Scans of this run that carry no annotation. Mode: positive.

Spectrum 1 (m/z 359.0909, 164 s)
{320.105, 100.0}
{329.106, 27.2}
{321.107, 20.2}
{249.111, 16.5}
{310.918, 14.6}
{98.976, 14.4}
{296.807, 13.6}
{167.068, 13.4}
{311.090, 11.4}
{185.046, 10.6}

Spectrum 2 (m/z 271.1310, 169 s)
{234.951, 100.0}
{252.958, 86.8}
{216.943, 29.8}
{198.068, 28.1}
{150.026, 27.3}
{261.916, 26.0}
{236.950, 25.4}
{198.931, 24.8}
{161.065, 23.8}
{129.983, 23.6}

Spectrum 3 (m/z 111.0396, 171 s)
{88.023, 100.0}
{91.027, 78.8}
{96.011, 47.1}
{108.017, 45.4}
{100.018, 37.9}
{94.116, 12.9}
{99.025, 10.4}

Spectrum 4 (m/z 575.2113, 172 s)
{575.209, 100.0}
{572.322, 53.7}
{573.327, 11.3}
{443.164, 6.0}
{486.144, 4.1}
{499.152, 3.5}
{429.144, 3.2}
{571.303, 3.1}
{275.859, 3.0}
{449.834, 2.9}

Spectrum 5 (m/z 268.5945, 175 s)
{249.114, 100.0}
{234.961, 23.9}
{214.918, 23.3}
{250.940, 21.5}
{203.069, 20.6}
{237.084, 17.4}
{252.962, 17.3}
{230.937, 16.9}
{232.934, 14.4}
{231.136, 12.8}

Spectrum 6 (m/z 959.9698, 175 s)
{959.963, 100.0}
{711.686, 9.3}
{743.869, 8.2}
{245.929, 7.8}
{764.140, 7.7}
{956.596, 7.5}
{859.770, 7.0}
{750.728, 6.9}
{253.088, 6.6}
{500.995, 6.2}

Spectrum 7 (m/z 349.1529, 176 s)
{326.148, 100.0}
{277.095, 23.0}
{326.652, 19.5}
{233.072, 16.6}
{251.082, 11.6}
{189.044, 11.0}
{207.056, 8.4}
{321.118, 8.1}
{349.153, 6.9}
{299.097, 4.3}

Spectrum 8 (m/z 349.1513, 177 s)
{326.148, 100.0}
{251.085, 42.7}
{233.071, 20.7}
{277.095, 19.8}
{189.042, 14.6}
{321.116, 11.9}
{207.056, 10.4}
{101.062, 9.2}
{235.075, 8.4}
{295.108, 8.4}

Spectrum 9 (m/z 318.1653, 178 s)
{318.163, 100.0}
{181.058, 62.7}
{280.926, 56.6}
{296.089, 56.2}
{205.916, 53.8}
{290.911, 51.9}
{258.882, 49.5}
{193.090, 48.1}
{224.887, 42.9}
{230.053, 41.0}

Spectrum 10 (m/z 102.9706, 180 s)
{84.959, 100.0}
{102.969, 74.7}
{85.026, 4.9}

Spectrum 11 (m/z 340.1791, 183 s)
{340.179, 100.0}
{329.887, 24.8}
{313.085, 18.3}
{320.107, 17.5}
{321.885, 16.1}
{166.091, 15.7}
{247.898, 15.6}
{292.912, 15.6}
{257.081, 15.5}
{242.907, 14.9}

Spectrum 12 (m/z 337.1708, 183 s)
{319.095, 100.0}
{201.029, 72.0}
{181.048, 71.4}
{329.895, 70.9}
{177.010, 69.1}
{172.058, 67.4}
{201.051, 65.1}
{310.089, 64.0}
{296.086, 62.9}
{319.154, 62.9}

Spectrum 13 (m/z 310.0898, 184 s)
{310.089, 100.0}
{292.099, 34.9}
{237.031, 34.2}
{291.102, 33.7}
{167.072, 30.3}
{263.108, 24.0}
{269.918, 23.0}
{238.061, 20.5}
{299.900, 19.4}
{97.030, 17.2}

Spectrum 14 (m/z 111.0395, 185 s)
{79.018, 100.0}
{97.025, 78.1}
{100.033, 73.3}
{109.041, 28.1}
{93.078, 12.3}

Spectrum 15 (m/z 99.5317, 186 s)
{99.532, 100.0}
{88.520, 34.3}
{80.995, 33.9}
{88.021, 32.9}
{90.549, 29.3}
{90.526, 25.8}

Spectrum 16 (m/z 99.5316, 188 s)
{88.024, 100.0}
{95.995, 35.4}
{79.089, 14.3}
{92.974, 13.9}
{79.976, 5.2}

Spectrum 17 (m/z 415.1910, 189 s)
{392.188, 100.0}
{392.688, 54.2}
{277.097, 18.7}
{251.080, 15.5}
{393.193, 14.6}
{233.069, 13.4}
{207.052, 11.0}
{381.697, 7.3}
{381.198, 7.0}
{189.042, 6.6}

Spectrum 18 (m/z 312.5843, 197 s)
{181.052, 100.0}
{276.910, 78.0}
{294.915, 65.9}
{301.078, 36.9}
{207.054, 25.1}
{297.142, 25.1}
{295.044, 21.3}
{216.023, 18.2}
{122.065, 17.9}
{219.021, 17.9}

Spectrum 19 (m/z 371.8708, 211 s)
{133.085, 100.0}
{177.113, 77.8}
{89.059, 61.3}
{152.060, 30.2}
{221.138, 27.3}
{271.134, 26.4}
{131.067, 26.1}
{218.096, 25.4}
{188.104, 20.7}
{233.070, 18.7}

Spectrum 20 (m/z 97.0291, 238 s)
{78.997, 100.0}

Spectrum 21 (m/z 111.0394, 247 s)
{88.021, 100.0}
{97.028, 84.6}
{79.017, 75.2}
{99.014, 33.5}
{87.004, 25.8}
{96.010, 20.3}
{89.025, 18.0}
{101.028, 13.4}
{89.123, 10.7}
{90.007, 10.7}

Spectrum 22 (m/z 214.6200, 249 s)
{194.107, 100.0}
{193.946, 55.8}
{195.136, 46.4}
{191.101, 33.3}
{159.131, 31.8}
{98.072, 30.3}
{196.140, 29.1}
{176.103, 28.5}
{211.065, 27.6}
{213.074, 27.3}

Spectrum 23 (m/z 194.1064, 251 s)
{176.980, 100.0}
{174.972, 53.1}
{156.974, 14.0}
{135.044, 13.3}
{175.084, 12.8}
{177.004, 11.7}
{177.025, 11.4}
{99.076, 11.2}
{140.961, 11.1}
{175.985, 10.8}

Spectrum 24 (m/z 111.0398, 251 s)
{88.023, 100.0}
{97.029, 53.8}
{91.025, 23.2}
{100.012, 12.4}
{96.012, 11.0}
{87.000, 10.0}
{108.956, 9.2}
{79.018, 8.6}
{100.035, 7.9}
{98.024, 3.4}

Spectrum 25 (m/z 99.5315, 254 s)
{88.023, 100.0}
{97.029, 47.6}
{79.019, 35.0}
{89.025, 26.9}
{97.009, 12.4}
{96.008, 11.4}
{88.088, 4.7}

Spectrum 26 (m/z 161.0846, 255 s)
{143.996, 100.0}
{84.959, 39.4}
{125.985, 24.0}
{141.957, 20.3}
{152.079, 17.0}
{144.997, 14.9}
{138.994, 12.7}
{131.977, 11.8}
{144.035, 11.2}
{113.964, 5.3}

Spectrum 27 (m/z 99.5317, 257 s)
{97.028, 100.0}
{88.023, 99.3}
{79.020, 32.0}
{80.997, 6.7}
{88.982, 3.6}
{90.049, 3.0}
{82.991, 2.3}

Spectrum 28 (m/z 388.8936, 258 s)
{388.897, 100.0}
{362.856, 44.1}
{292.902, 37.5}
{386.880, 37.3}
{370.378, 33.7}
{370.883, 31.6}
{256.876, 30.7}
{290.899, 29.0}
{316.840, 29.0}
{334.872, 27.9}

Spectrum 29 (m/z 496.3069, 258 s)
{133.086, 100.0}
{89.060, 82.5}
{189.045, 65.3}
{245.942, 64.2}
{87.047, 53.7}
{187.950, 51.5}
{103.071, 44.0}
{493.291, 44.0}
{440.946, 42.2}
{440.272, 41.4}

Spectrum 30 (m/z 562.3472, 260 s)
{103.076, 100.0}
{133.086, 46.4}
{147.100, 44.4}
{199.094, 35.2}
{177.111, 29.5}
{560.301, 26.0}
{191.131, 25.1}
{517.281, 24.8}
{388.892, 23.0}
{85.065, 21.5}

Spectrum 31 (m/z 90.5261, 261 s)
{88.024, 100.0}

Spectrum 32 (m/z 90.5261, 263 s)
{88.025, 100.0}
{79.018, 42.8}
{88.905, 4.2}

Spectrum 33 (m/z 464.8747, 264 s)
{446.869, 100.0}
{464.870, 90.5}
{428.861, 79.0}
{147.105, 78.6}
{392.824, 58.8}
{393.845, 58.0}
{429.852, 51.5}
{410.843, 50.4}
{209.035, 50.0}
{272.962, 45.0}

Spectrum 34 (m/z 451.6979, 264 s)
{440.189, 100.0}
{440.689, 56.9}
{431.183, 29.6}
{441.193, 22.2}
{367.020, 18.8}
{186.989, 16.1}
{431.686, 15.2}
{232.996, 14.0}
{251.007, 13.6}
{214.986, 13.1}

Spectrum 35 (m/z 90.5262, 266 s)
{88.021, 100.0}
{78.682, 5.0}

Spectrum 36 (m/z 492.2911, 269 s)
{492.287, 100.0}
{103.076, 45.3}
{117.090, 45.2}
{133.087, 25.6}
{191.127, 22.5}
{350.864, 16.8}
{447.842, 16.2}
{131.105, 15.4}
{312.855, 14.6}
{232.935, 14.2}

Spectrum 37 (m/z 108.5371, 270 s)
{98.515, 100.0}
{97.515, 37.4}
{88.022, 26.4}
{89.960, 15.3}
{101.569, 3.5}

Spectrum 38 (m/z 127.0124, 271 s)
{99.001, 100.0}
{108.987, 90.3}
{118.007, 77.0}
{116.930, 58.4}

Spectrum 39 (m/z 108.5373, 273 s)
{98.512, 100.0}
{90.950, 54.8}
{108.537, 34.9}
{97.516, 26.5}
{89.963, 25.6}
{96.012, 24.1}

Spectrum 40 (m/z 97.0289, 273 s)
{78.995, 100.0}

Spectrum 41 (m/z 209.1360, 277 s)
{209.139, 100.0}
{200.132, 90.0}
{191.127, 84.3}
{191.942, 13.9}
{184.030, 11.5}
{191.975, 8.0}
{98.975, 7.0}

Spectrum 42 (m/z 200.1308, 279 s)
{200.131, 100.0}
{194.988, 30.6}
{191.127, 26.0}
{195.985, 25.3}
{143.121, 24.6}
{134.010, 23.0}
{191.209, 19.5}
{182.120, 15.1}
{176.975, 14.6}
{190.986, 11.6}

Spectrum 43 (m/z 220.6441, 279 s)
{201.132, 100.0}
{209.134, 81.0}
{138.021, 52.4}
{191.128, 52.0}
{217.137, 50.2}
{183.938, 46.3}
{158.018, 43.7}
{202.131, 41.1}
{217.936, 37.7}
{212.136, 35.1}

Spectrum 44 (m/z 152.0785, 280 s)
{109.046, 100.0}
{138.022, 81.2}
{150.077, 67.1}
{129.062, 65.8}
{106.994, 60.4}
{120.057, 54.3}
{152.076, 49.7}
{114.957, 12.1}
{138.971, 8.7}

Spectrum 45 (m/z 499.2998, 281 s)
{499.301, 100.0}
{117.090, 11.5}
{103.083, 10.1}
{496.294, 9.8}
{147.107, 9.4}
{496.810, 8.0}
{221.138, 7.1}
{177.113, 7.0}
{197.101, 6.5}
{477.154, 6.5}

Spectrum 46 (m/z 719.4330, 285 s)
{719.429, 100.0}
{716.941, 6.9}
{717.454, 5.6}
{133.084, 4.2}
{117.092, 3.2}
{177.105, 2.9}
{147.114, 2.8}
{303.209, 2.5}
{716.411, 2.3}
{613.723, 2.3}

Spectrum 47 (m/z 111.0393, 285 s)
{88.023, 100.0}
{99.012, 94.7}
{79.016, 92.9}
{96.008, 22.1}
{88.065, 20.3}

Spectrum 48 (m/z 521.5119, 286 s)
{507.494, 100.0}
{498.492, 49.8}
{89.061, 37.6}
{103.076, 32.3}
{117.091, 24.0}
{507.997, 22.4}
{147.100, 20.4}
{133.086, 19.5}
{519.325, 18.2}
{516.500, 16.3}

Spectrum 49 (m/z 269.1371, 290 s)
{269.138, 100.0}
{214.915, 18.5}
{224.905, 16.7}
{201.909, 16.5}
{234.904, 13.8}
{239.939, 13.0}
{204.931, 12.8}
{173.054, 12.0}
{233.894, 11.7}
{232.935, 11.2}

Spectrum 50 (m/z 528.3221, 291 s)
{528.321, 100.0}
{525.308, 6.4}
{498.505, 4.7}
{147.102, 3.1}
{525.817, 3.0}
{377.213, 2.6}
{507.495, 2.6}
{235.154, 2.6}
{506.619, 2.5}
{493.256, 2.5}

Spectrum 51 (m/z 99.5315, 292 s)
{88.023, 100.0}
{97.028, 56.2}
{79.018, 42.7}
{89.029, 12.9}
{82.024, 12.4}
{80.017, 10.8}

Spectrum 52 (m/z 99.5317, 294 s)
{97.030, 100.0}
{88.023, 60.3}
{80.994, 18.9}
{79.023, 14.0}
{87.003, 12.9}
{78.001, 12.3}
{96.017, 11.9}
{89.020, 11.3}
{80.021, 10.1}

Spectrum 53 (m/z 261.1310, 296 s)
{261.132, 100.0}
{259.080, 9.2}
{162.010, 8.3}
{212.917, 7.7}
{203.910, 7.3}
{227.083, 7.2}
{252.944, 6.1}
{252.124, 5.5}
{250.935, 4.0}
{259.132, 3.0}

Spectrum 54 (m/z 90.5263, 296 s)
{88.023, 100.0}
{88.522, 29.3}
{76.607, 3.4}
{88.709, 2.5}

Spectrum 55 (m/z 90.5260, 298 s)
{88.024, 100.0}
{88.523, 15.1}
{79.018, 14.0}
{90.525, 10.7}
{88.391, 7.1}

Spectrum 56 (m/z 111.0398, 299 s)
{97.028, 100.0}
{79.017, 68.8}
{90.007, 43.8}
{87.003, 40.5}
{100.032, 39.8}
{91.030, 30.9}
{99.009, 30.6}
{107.013, 20.4}
{109.053, 5.9}

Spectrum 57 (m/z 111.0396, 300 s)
{88.021, 100.0}
{87.014, 80.8}
{97.026, 71.8}
{79.019, 70.5}
{97.991, 59.6}
{99.938, 20.5}
{100.070, 14.7}

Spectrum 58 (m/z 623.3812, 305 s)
{623.380, 100.0}
{117.090, 5.4}
{620.885, 5.0}
{103.077, 4.3}
{621.404, 4.2}
{177.116, 3.5}
{620.392, 3.4}
{274.892, 3.0}
{399.853, 2.7}
{104.079, 2.5}

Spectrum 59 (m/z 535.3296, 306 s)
{535.328, 100.0}
{532.318, 8.9}
{133.088, 5.8}
{532.280, 5.6}
{533.312, 4.5}
{103.074, 4.5}
{199.095, 4.4}
{232.135, 4.3}
{175.134, 3.6}
{532.828, 3.6}

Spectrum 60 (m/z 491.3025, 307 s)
{491.299, 100.0}
{489.314, 17.9}
{488.293, 11.4}
{488.817, 9.9}
{147.099, 7.7}
{160.089, 7.2}
{488.544, 6.9}
{488.790, 6.9}
{387.234, 6.7}
{419.348, 6.4}

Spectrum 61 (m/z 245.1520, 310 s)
{245.152, 100.0}
{236.091, 32.5}
{240.054, 16.3}
{207.991, 14.5}
{232.938, 13.0}
{182.912, 12.3}
{107.087, 11.5}
{223.933, 11.5}
{124.991, 10.9}
{156.039, 10.7}

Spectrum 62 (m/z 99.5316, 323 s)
{88.022, 100.0}
{87.002, 36.3}
{96.010, 35.4}
{97.008, 32.8}

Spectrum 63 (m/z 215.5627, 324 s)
{105.031, 100.0}
{197.015, 59.0}
{160.994, 48.7}
{194.039, 37.2}
{161.998, 35.3}
{200.942, 34.0}
{204.080, 32.7}
{106.853, 19.6}
{178.999, 19.2}
{199.027, 18.3}

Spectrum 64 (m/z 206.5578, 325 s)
{105.033, 100.0}
{197.010, 78.1}
{106.039, 61.6}
{195.047, 39.0}
{152.962, 36.5}
{204.035, 35.5}
{188.973, 32.1}
{135.116, 31.4}
{195.115, 26.0}
{116.929, 18.7}

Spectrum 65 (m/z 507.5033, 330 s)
{498.495, 100.0}
{499.502, 20.0}
{489.965, 17.8}
{505.976, 17.5}
{429.143, 13.4}
{430.095, 11.2}
{133.090, 11.1}
{454.945, 10.8}
{251.178, 10.5}
{453.827, 10.5}

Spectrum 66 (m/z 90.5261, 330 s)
{88.024, 100.0}
{79.019, 14.6}
{79.040, 13.4}
{79.111, 11.8}

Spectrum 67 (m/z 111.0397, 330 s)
{88.024, 100.0}
{97.029, 70.6}
{91.030, 60.8}
{87.000, 57.3}
{99.011, 51.0}
{100.978, 13.3}

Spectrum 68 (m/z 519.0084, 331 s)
{507.500, 100.0}
{498.498, 59.0}
{321.928, 18.9}
{395.487, 15.6}
{499.003, 15.0}
{519.010, 14.1}
{508.496, 12.9}
{478.055, 12.5}
{429.983, 10.9}
{507.988, 10.3}

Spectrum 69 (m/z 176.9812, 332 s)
{158.971, 100.0}
{133.979, 75.9}
{142.984, 60.9}
{139.015, 43.6}
{150.110, 36.1}

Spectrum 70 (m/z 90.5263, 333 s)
{79.019, 100.0}
{88.023, 88.8}
{82.539, 41.2}

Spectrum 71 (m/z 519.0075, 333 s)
{507.498, 100.0}
{498.495, 65.4}
{507.996, 21.6}
{516.608, 19.1}
{498.992, 18.6}
{517.313, 17.6}
{103.081, 14.9}
{499.499, 13.3}
{291.106, 12.3}
{501.489, 11.0}

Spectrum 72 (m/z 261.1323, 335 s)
{261.131, 100.0}
{221.894, 7.2}
{231.070, 6.9}
{225.899, 6.5}
{224.908, 5.0}
{254.957, 4.9}
{245.226, 4.8}
{166.068, 4.8}
{258.939, 2.7}

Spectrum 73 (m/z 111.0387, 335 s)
{88.022, 100.0}
{91.029, 20.2}
{79.019, 19.5}
{97.031, 18.9}
{98.907, 7.3}

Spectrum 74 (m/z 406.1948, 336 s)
{406.193, 100.0}
{388.183, 26.6}
{370.884, 5.4}
{389.184, 5.1}
{388.895, 4.3}
{366.873, 2.7}
{390.185, 2.7}
{259.008, 2.6}
{367.859, 2.5}
{404.252, 2.3}

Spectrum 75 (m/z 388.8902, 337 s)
{350.869, 100.0}
{332.865, 88.2}
{314.844, 73.9}
{370.893, 67.3}
{368.876, 59.9}
{386.881, 54.4}
{264.897, 54.0}
{313.373, 47.0}
{316.857, 45.3}
{352.871, 44.6}

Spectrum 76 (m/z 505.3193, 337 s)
{505.317, 100.0}
{503.303, 88.2}
{502.811, 56.7}
{457.015, 41.5}
{382.843, 41.2}
{474.830, 39.8}
{309.043, 37.7}
{344.827, 37.7}
{303.876, 37.4}
{497.025, 36.7}

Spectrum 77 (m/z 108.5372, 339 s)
{98.511, 100.0}
{102.034, 41.5}
{88.487, 9.6}

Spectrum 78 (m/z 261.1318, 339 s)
{261.131, 100.0}
{211.132, 10.0}
{215.897, 9.7}
{231.932, 9.7}
{194.911, 9.0}
{229.082, 8.7}
{113.093, 8.3}
{243.137, 7.7}
{230.934, 7.1}
{222.892, 6.1}

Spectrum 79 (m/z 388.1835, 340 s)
{253.914, 100.0}
{370.880, 96.7}
{314.840, 83.6}
{368.893, 67.2}
{301.157, 61.7}
{374.368, 61.7}
{294.204, 56.3}
{155.062, 54.1}
{296.850, 53.5}
{359.246, 53.0}

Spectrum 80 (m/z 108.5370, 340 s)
{98.514, 100.0}
{90.525, 65.7}
{89.961, 40.1}
{106.542, 27.5}
{96.008, 25.4}
{99.527, 21.5}

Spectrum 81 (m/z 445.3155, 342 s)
{445.313, 100.0}
{428.840, 8.5}
{374.182, 8.0}
{330.214, 7.1}
{227.903, 6.7}
{271.079, 6.5}
{363.219, 6.4}
{376.948, 6.4}
{267.071, 6.4}
{242.155, 5.7}

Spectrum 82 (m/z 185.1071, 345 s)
{133.978, 100.0}
{183.176, 52.6}
{181.972, 42.1}
{182.033, 38.3}
{173.113, 35.8}
{160.969, 31.2}
{126.093, 28.4}
{145.956, 28.1}
{109.091, 27.0}
{172.964, 26.3}

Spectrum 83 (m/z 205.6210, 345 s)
{182.034, 100.0}
{183.172, 61.7}
{163.039, 47.6}
{147.082, 39.8}
{188.971, 39.8}
{183.105, 37.4}
{134.940, 36.4}
{146.010, 29.1}
{195.949, 28.1}
{170.960, 24.8}

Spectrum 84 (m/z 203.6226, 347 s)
{178.038, 100.0}
{142.015, 39.1}
{86.958, 35.2}
{172.970, 33.0}
{154.092, 28.2}
{175.109, 22.9}
{181.101, 17.3}
{184.979, 10.9}
{175.080, 9.5}
{182.071, 8.1}

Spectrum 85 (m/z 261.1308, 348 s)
{261.133, 100.0}
{220.919, 10.7}
{147.119, 10.1}
{219.154, 8.8}
{204.125, 8.7}
{249.947, 8.1}
{175.032, 6.2}
{139.148, 5.9}
{199.168, 5.8}
{143.105, 3.5}

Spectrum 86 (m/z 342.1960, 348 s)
{342.193, 100.0}
{256.072, 50.9}
{324.190, 40.2}
{283.190, 39.6}
{154.947, 39.0}
{109.131, 36.3}
{212.927, 33.0}
{284.896, 32.2}
{271.183, 26.5}
{233.948, 25.0}

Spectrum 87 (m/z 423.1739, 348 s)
{423.175, 100.0}
{405.161, 73.0}
{369.138, 25.0}
{406.162, 23.6}
{421.341, 21.9}
{352.140, 17.1}
{363.332, 16.7}
{351.128, 16.1}
{340.818, 11.7}
{387.148, 11.7}

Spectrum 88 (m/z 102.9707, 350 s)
{84.959, 100.0}
{102.968, 4.7}
{94.064, 3.9}

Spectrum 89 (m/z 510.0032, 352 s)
{507.497, 100.0}
{498.496, 67.9}
{508.002, 65.9}
{498.985, 52.2}
{498.664, 47.5}
{225.186, 44.8}
{201.128, 41.5}
{508.277, 38.8}
{187.038, 38.5}
{497.763, 38.5}

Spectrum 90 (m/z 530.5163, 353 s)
{507.486, 100.0}
{510.005, 99.4}
{506.159, 86.0}
{368.877, 79.6}
{519.026, 74.4}
{193.123, 72.7}
{519.508, 72.0}
{471.810, 63.4}
{203.071, 62.8}
{424.763, 62.2}

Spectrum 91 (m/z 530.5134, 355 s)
{498.497, 100.0}
{369.195, 90.4}
{507.495, 87.4}
{280.310, 79.1}
{451.506, 78.5}
{505.803, 76.7}
{420.349, 76.0}
{528.316, 73.6}
{525.744, 72.5}
{453.950, 71.2}

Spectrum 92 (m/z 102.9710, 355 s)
{84.961, 100.0}
{97.030, 24.7}
{97.527, 19.0}
{87.973, 3.8}
{88.788, 3.8}
{97.448, 2.8}

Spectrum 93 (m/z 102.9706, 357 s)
{88.024, 100.0}
{84.961, 99.4}
{97.034, 40.9}
{79.016, 31.5}
{91.025, 26.4}
{95.915, 5.5}

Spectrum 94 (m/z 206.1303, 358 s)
{149.015, 100.0}
{197.190, 98.7}
{85.102, 81.8}
{183.116, 77.9}
{115.024, 77.3}
{108.084, 66.2}
{175.934, 64.9}
{180.181, 64.3}
{167.024, 60.4}
{131.000, 56.5}

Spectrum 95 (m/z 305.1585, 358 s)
{305.154, 100.0}
{83.087, 15.9}
{289.055, 11.4}
{217.918, 10.8}
{264.932, 10.0}
{301.085, 9.1}
{260.207, 8.5}
{241.898, 5.8}
{94.114, 2.3}
{85.990, 1.4}

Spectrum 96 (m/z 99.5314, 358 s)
{88.024, 100.0}
{79.017, 52.0}
{97.028, 43.0}
{92.892, 9.4}
{97.996, 8.8}
{82.014, 6.2}

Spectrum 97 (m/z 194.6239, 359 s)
{176.986, 100.0}
{175.987, 84.8}
{182.037, 68.7}
{134.945, 55.3}
{138.959, 42.0}
{176.031, 26.8}

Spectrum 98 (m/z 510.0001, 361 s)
{507.498, 100.0}
{498.488, 77.9}
{507.987, 35.0}
{433.940, 34.6}
{442.485, 32.4}
{349.879, 28.7}
{298.165, 27.6}
{464.830, 27.6}
{499.000, 25.6}
{508.162, 25.2}

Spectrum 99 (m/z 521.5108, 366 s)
{507.497, 100.0}
{498.490, 96.7}
{519.339, 48.2}
{498.531, 33.8}
{498.991, 29.6}
{508.011, 27.8}
{448.800, 25.8}
{498.739, 25.8}
{395.483, 21.5}
{350.407, 20.9}

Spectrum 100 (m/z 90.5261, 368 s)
{88.023, 100.0}
{79.018, 57.9}
{80.493, 4.6}

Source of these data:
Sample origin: Homo sapiens
Mass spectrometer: maXis
Study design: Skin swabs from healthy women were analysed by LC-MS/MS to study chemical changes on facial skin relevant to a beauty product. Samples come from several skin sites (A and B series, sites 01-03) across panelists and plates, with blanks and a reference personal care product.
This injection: clinical group: healthy; extract: ethanol-water 1:1; method: C18 reverse phase, ESI positive, maXis; material: facial skin swab
Study: Shiseido skin samples
